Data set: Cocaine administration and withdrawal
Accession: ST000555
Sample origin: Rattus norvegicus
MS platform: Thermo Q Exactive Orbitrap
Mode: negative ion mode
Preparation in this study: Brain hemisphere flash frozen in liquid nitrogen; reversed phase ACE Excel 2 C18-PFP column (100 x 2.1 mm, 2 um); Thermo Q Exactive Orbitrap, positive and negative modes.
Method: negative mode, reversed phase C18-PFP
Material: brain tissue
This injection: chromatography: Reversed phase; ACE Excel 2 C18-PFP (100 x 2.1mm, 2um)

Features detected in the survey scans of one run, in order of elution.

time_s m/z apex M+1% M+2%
247 585.3 5.7e3 - -
248 141.2 1.9e4 - -
248 442.3 1.3e4 37 -
248 305.2 1.2e4 19 -
248 544.4 8.9e3 45 -
248 815.4 6.5e3 - -
248 594.2 2.1e4 - -
248 296.5 1.8e4 33 -
248 616.0 1.3e4 - -
248 294.1 8.7e3 - -
248 332.2 7.1e3 - -
249 127.0 7.5e3 - -
249 905.3 6.5e3 - -
249 916.6 6.2e3 63 -
249 906.3 9.8e3 - -
250 410.3 2.7e4 23 -
250 905.9 7.8e3 - -
250 466.3 1.4e4 26 -
250 549.6 7.0e3 - -
250 502.2 6.6e3 50 -
250 480.3 5.6e3 - -
251 809.3 1.4e4 42 27
251 437.2 1.3e4 - -
251 831.2 1.1e4 35 30
251 480.9 1.0e4 - -
251 250.5 7.2e3 - -
251 791.2 2.3e4 - -
251 521.4 5.9e3 - -
251 528.5 5.9e3 47 -
252 257.2 7.4e3 - -
252 235.3 6.8e3 - -
252 828.7 6.6e3 - -
252 385.0 4.0e4 22 13
252 471.4 3.1e4 32 -
252 539.3 9.7e3 43 -
252 493.4 7.4e3 - -
253 446.3 3.8e4 34 13
253 468.3 7.0e3 - -
253 338.2 6.0e3 - -
253 355.2 5.8e3 - -
254 596.3 1.1e4 38 26
254 307.2 7.0e3 - -
254 356.6 6.7e3 - -
254 414.3 3.0e4 - -
254 436.3 8.0e3 - -
255 310.2 7.5e3 - -
255 413.3 1.4e4 - -
255 417.3 8.0e3 - -
256 348.1 6.7e3 - -
257 281.2 2.8e4 18 -
257 431.2 1.4e4 40 28
257 388.3 5.6e3 - -
257 393.3 1.8e4 - -
257 434.2 1.4e4 28 -
258 439.3 7.1e3 - -
258 456.3 6.3e3 - -
258 549.4 3.1e4 43 17
258 571.4 9.6e3 57 -
258 274.3 6.8e3 - -
259 283.2 1.6e4 29 -
259 347.3 1.3e4 - -
259 250.9 8.4e3 - -
259 299.1 1.4e4 27 -
259 471.4 1.4e4 31 -
259 596.3 7.6e3 - -
259 539.2 6.9e3 - -
259 404.4 1.1e4 37 -
260 487.3 2.1e4 31 17
260 314.1 1.9e4 17 -
260 183.0 7.2e3 - -
260 336.2 6.5e3 - -
260 509.3 6.4e3 - -
260 420.0 6.1e3 - -
260 423.3 2.1e4 30 21
260 414.3 1.2e4 - -
260 467.3 6.9e3 - -
260 442.3 6.7e3 - -
260 411.3 5.6e3 - -
261 211.2 7.0e3 - -
261 369.2 5.7e3 - -
261 745.0 2.3e4 - -
261 269.2 6.8e3 - -
262 226.1 1.5e4 - -
262 252.1 1.2e4 - -
262 351.2 1.1e4 - -
262 744.9 1.0e4 - -
262 227.2 9.4e3 - -
262 342.0 6.8e3 - -
262 410.3 1.9e4 - -
262 329.2 6.2e3 - -
263 206.2 9.3e3 - -
263 229.1 1.4e4 12 -
264 390.9 1.5e4 29 -
264 993.0 1.2e4 - -
264 307.2 3.5e4 21 -
264 413.2 1.3e4 - -
265 331.2 2.0e4 26 -
265 297.3 1.6e4 24 -
265 346.1 1.2e4 - -
265 459.3 1.1e4 - -
266 955.3 1.4e4 - -
267 188.2 1.1e4 - -
267 343.2 5.7e3 - -
267 187.1 1.6e4 - -
267 304.2 8.5e3 - -
267 528.3 6.5e3 - -
267 581.2 6.4e3 50 28
267 154.2 6.0e3 - -
267 598.6 5.7e3 - -
267 493.3 2.5e4 - -
267 235.3 2.4e4 - -
267 466.3 1.6e4 45 -
267 572.0 7.8e3 - -
268 239.1 7.9e3 - -
268 338.3 7.5e3 - -
268 355.2 2.0e4 - -
270 314.2 6.2e3 - -
270 415.2 8.2e3 - -
270 954.9 6.6e3 - -
271 493.3 3.5e4 35 -
271 235.2 2.9e4 - -
271 515.3 2.3e4 31 -
271 528.3 1.7e4 39 -
271 599.0 8.1e3 53 -
271 621.2 7.2e3 - -
271 550.3 7.1e3 - -
271 882.9 2.4e4 - -
271 446.4 7.9e3 - -
272 424.3 2.1e4 - -
272 392.3 7.0e3 - -
272 166.2 2.1e4 - -
272 355.3 2.0e4 - -
272 356.4 9.5e3 - -
272 367.2 9.2e3 - -
272 227.2 9.2e3 - -
272 544.4 7.9e3 - -
272 877.4 7.4e3 - -
272 461.2 6.8e3 - -
272 268.1 6.6e3 - -
272 751.9 5.6e3 - -
273 444.3 3.1e4 30 -
273 466.2 8.2e3 - -
273 607.4 7.8e3 - -
273 341.2 2.6e4 22 -
273 436.2 1.5e4 - -
273 425.2 8.5e3 - -
274 211.1 1.8e4 - -
274 246.1 6.2e3 - -
274 174.2 9.2e3 - -
274 388.2 7.2e3 - -
274 325.3 6.7e3 31 -
275 397.3 3.4e4 28 14
275 215.2 1.5e4 - -
275 283.2 1.0e4 - -
275 212.1 5.6e3 - -
275 403.3 1.5e4 27 -
275 847.4 6.2e3 - -
275 307.2 7.9e3 29 -
276 476.3 9.3e3 - -
276 423.3 9.9e3 - -
277 452.2 2.0e4 39 20
277 262.1 1.9e4 23 -
277 474.3 1.2e4 - -
277 366.2 1.1e4 - -
277 264.1 6.5e3 - -
277 475.3 6.2e3 - -
277 899.1 2.5e4 - -
277 557.9 7.0e3 - -
277 291.1 7.0e3 - -
278 621.5 3.2e4 36 10
278 424.3 1.0e4 - -
278 297.2 8.5e3 - -
278 557.5 8.3e3 - -
278 416.4 7.6e3 - -
278 187.1 6.4e3 - -
278 615.4 5.8e3 - -
278 463.4 9.7e3 - -
279 587.0 2.6e4 - -
279 588.0 1.8e4 20 -
279 609.3 1.8e4 39 -
279 586.4 1.3e4 - -
279 338.2 1.2e4 - -
279 421.2 9.8e3 - -
279 504.8 9.4e3 - -
279 221.2 6.6e3 - -
279 653.1 6.1e3 - -
279 956.9 5.9e3 61 -
279 227.2 1.2e4 - -
279 631.2 7.0e3 - -
279 671.3 6.1e3 - -
279 649.3 6.1e3 - -
279 413.2 5.9e3 - -
280 299.3 2.4e4 21 -
280 689.4 9.4e3 64 -
280 627.1 7.1e3 - -
280 416.9 3.2e4 - -
280 439.2 1.7e4 - -
280 667.3 1.4e4 36 -
280 645.6 7.8e3 61 -
280 359.4 7.8e3 - -
